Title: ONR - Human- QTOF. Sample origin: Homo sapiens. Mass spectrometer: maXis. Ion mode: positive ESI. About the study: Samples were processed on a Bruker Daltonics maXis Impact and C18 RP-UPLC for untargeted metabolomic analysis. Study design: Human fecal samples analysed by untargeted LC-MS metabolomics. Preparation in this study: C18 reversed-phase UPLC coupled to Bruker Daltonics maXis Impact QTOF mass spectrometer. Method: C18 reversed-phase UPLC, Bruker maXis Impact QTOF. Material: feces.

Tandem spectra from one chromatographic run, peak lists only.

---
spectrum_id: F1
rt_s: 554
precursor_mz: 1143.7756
mass_to_charge: [133.089,311.299,312.304,1055.711,1140.624,1140.681,1141.163,1141.675,1141.759,1142.174,1143.774]
y: [0.01,0.01,0.01,0.01,0.01,0.01,0.01,0.01,0.02,0.01,1.00]

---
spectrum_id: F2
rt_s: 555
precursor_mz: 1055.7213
mass_to_charge: [311.300,312.303,1053.706,1055.721]
y: [0.01,0.01,0.43,1.00]

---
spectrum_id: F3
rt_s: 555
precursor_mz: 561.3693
mass_to_charge: [133.088,227.204,282.283,311.300,312.303,557.411,558.414,559.417,561.369]
y: [0.01,0.01,0.01,0.11,0.03,0.01,0.23,0.06,1.00]

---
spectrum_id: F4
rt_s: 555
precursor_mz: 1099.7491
mass_to_charge: [133.088,311.301,312.305,1036.607,1095.626,1096.628,1097.632,1097.734,1099.749]
y: [0.01,0.01,0.01,0.01,0.02,0.04,0.02,0.06,1.00]

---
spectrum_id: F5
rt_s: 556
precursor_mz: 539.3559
mass_to_charge: [89.062,133.088,142.029,298.286,311.299,312.303,539.356]
y: [0.01,0.01,0.01,0.01,0.13,0.03,1.00]

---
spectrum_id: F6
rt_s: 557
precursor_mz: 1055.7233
mass_to_charge: [311.301,312.303,1053.708,1055.723]
y: [0.01,0.01,0.20,1.00]

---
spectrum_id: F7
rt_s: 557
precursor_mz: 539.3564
mass_to_charge: [89.062,133.088,142.028,311.300,312.302,539.356]
y: [0.01,0.01,0.01,0.12,0.03,1.00]

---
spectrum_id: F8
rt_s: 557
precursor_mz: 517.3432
mass_to_charge: [89.061,133.088,227.204,311.300,312.303,514.388,515.393,517.343]
y: [0.01,0.01,0.01,0.19,0.05,0.04,0.01,1.00]

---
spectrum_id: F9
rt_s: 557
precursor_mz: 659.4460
mass_to_charge: [117.093,657.386,657.465,659.445]
y: [0.01,0.01,0.10,1.00]

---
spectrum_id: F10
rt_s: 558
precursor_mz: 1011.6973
mass_to_charge: [311.300,312.304,1009.682,1011.697]
y: [0.01,0.01,0.32,1.00]

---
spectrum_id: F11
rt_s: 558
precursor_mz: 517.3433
mass_to_charge: [89.062,133.089,311.300,312.303,313.308,514.390,515.393,517.343]
y: [0.01,0.01,0.18,0.04,0.01,0.02,0.01,1.00]

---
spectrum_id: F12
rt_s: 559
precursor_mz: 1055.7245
mass_to_charge: [133.089,177.116,311.300,312.303,923.646,924.645,967.670,968.671,969.678,1052.638,1053.032,1053.708,1055.723]
y: [0.01,0.01,0.02,0.02,0.02,0.01,0.02,0.01,0.01,0.01,0.01,0.06,1.00]

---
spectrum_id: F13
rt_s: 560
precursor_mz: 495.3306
mass_to_charge: [89.062,133.089,311.301,312.304,313.308,492.320,495.330]
y: [0.02,0.02,0.35,0.08,0.01,0.01,1.00]

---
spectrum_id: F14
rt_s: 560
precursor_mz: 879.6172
mass_to_charge: [311.300,312.304,879.619]
y: [0.01,0.01,1.00]

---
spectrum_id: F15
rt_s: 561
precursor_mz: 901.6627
mass_to_charge: [89.062,133.088,171.141,177.115,227.205,228.208,311.301,312.304,313.307]
y: [0.04,0.09,0.14,0.04,0.16,0.02,1.00,0.21,0.02]

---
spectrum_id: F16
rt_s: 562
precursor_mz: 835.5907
mass_to_charge: [311.301,835.592]
y: [0.01,1.00]

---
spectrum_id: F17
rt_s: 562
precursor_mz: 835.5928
mass_to_charge: [311.301,312.304,835.594]
y: [0.01,0.01,1.00]

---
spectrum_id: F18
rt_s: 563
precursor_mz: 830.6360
mass_to_charge: [89.062,133.089,177.116,311.301,312.304,313.307,813.611,830.637]
y: [0.04,0.08,0.04,1.00,0.22,0.03,0.03,0.08]

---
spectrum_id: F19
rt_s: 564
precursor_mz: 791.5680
mass_to_charge: [184.077,311.302,312.305,791.570]
y: [0.03,0.01,0.01,1.00]

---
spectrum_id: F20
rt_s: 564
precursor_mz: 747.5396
mass_to_charge: [747.541,747.907,748.001]
y: [1.00,0.01,0.01]

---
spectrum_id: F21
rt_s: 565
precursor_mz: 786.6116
mass_to_charge: [89.062,133.089,177.116,184.078,311.302,312.305,313.308,769.583,786.612]
y: [0.03,0.07,0.03,0.29,1.00,0.23,0.02,0.03,0.06]

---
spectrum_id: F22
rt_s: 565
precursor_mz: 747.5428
mass_to_charge: [747.544,747.909,748.004]
y: [1.00,0.02,0.02]

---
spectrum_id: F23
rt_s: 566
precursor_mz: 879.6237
mass_to_charge: [877.609,879.622]
y: [1.00,0.60]

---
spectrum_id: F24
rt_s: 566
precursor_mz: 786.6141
mass_to_charge: [89.062,133.090,177.117,184.078,311.303,312.306,313.309,769.587,786.615]
y: [0.03,0.07,0.04,0.36,1.00,0.23,0.03,0.02,0.05]

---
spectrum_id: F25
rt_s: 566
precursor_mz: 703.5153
mass_to_charge: [703.517,703.870,703.963]
y: [1.00,0.02,0.01]

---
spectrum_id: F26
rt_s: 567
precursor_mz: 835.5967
mass_to_charge: [833.582,835.596]
y: [1.00,0.59]

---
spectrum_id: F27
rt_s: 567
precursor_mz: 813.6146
mass_to_charge: [89.062,133.089,171.143,172.146,184.078,199.174,227.207,228.210,311.303,312.307,747.542]
y: [0.02,0.05,0.90,0.09,0.03,0.08,1.00,0.15,0.72,0.16,0.03]

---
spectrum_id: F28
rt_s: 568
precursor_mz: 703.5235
mass_to_charge: [312.310,419.240,703.525]
y: [0.01,0.01,1.00]

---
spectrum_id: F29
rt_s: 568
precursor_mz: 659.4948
mass_to_charge: [375.214,659.496]
y: [0.01,1.00]

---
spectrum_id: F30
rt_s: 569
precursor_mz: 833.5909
mass_to_charge: [171.144,184.080,227.210,311.306,833.590]
y: [0.01,0.01,0.01,0.01,1.00]
